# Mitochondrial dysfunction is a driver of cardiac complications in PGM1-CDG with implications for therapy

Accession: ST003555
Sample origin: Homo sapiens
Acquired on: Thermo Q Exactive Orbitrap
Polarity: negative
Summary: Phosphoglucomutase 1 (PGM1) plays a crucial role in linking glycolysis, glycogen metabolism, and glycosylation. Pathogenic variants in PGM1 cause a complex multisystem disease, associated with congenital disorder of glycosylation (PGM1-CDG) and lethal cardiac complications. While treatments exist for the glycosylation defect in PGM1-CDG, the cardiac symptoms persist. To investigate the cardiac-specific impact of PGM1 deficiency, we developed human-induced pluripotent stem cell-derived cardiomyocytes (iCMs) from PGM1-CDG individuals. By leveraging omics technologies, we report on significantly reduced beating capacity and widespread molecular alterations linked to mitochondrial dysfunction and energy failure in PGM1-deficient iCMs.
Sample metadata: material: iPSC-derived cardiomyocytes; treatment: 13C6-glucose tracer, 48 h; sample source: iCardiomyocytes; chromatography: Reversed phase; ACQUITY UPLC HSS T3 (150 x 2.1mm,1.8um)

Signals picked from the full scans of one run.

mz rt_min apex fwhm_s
122.025 10.51 4.6e6 83
199.038 10.51 1.1e6 14
204.904 10.51 1.0e6 154
94.030 10.53 2.4e6 523
117.929 10.54 4.5e6 10
265.043 10.54 7.0e5 22
130.944 10.55 1.3e7 4
169.012 10.55 7.1e6 9
132.924 10.55 3.8e6 12
116.921 10.55 3.5e6 12
164.896 10.55 9.3e5 199
136.041 10.56 8.8e5 278
201.905 10.56 6.7e5 146
142.051 10.57 7.4e5 22
198.906 10.58 7.1e5 129
155.002 10.61 1.0e7 13
100.934 10.61 6.7e6 84
75.009 10.61 2.5e6 90
138.068 10.61 8.1e5 15
130.944 10.62 1.4e7 5
172.001 10.62 5.6e6 20
121.030 10.62 4.7e6 200
117.929 10.62 4.5e6 78
185.043 10.62 4.0e6 101
145.062 10.62 2.2e6 140
160.893 10.62 1.5e6 238
254.004 10.62 8.3e5 18
202.904 10.62 7.5e5 155
168.991 10.62 7.0e5 19
158.893 10.63 7.6e5 8
156.002 10.63 5.9e5 238
72.993 10.64 1.0e6 168
401.130 10.65 5.7e5 137
141.019 10.67 1.1e6 3
116.921 10.73 4.2e6 79
162.894 10.73 2.2e6 241
158.893 10.73 8.0e5 2
118.030 10.73 7.6e5 481
100.934 10.74 7.1e6 3
170.911 10.75 4.8e5 242
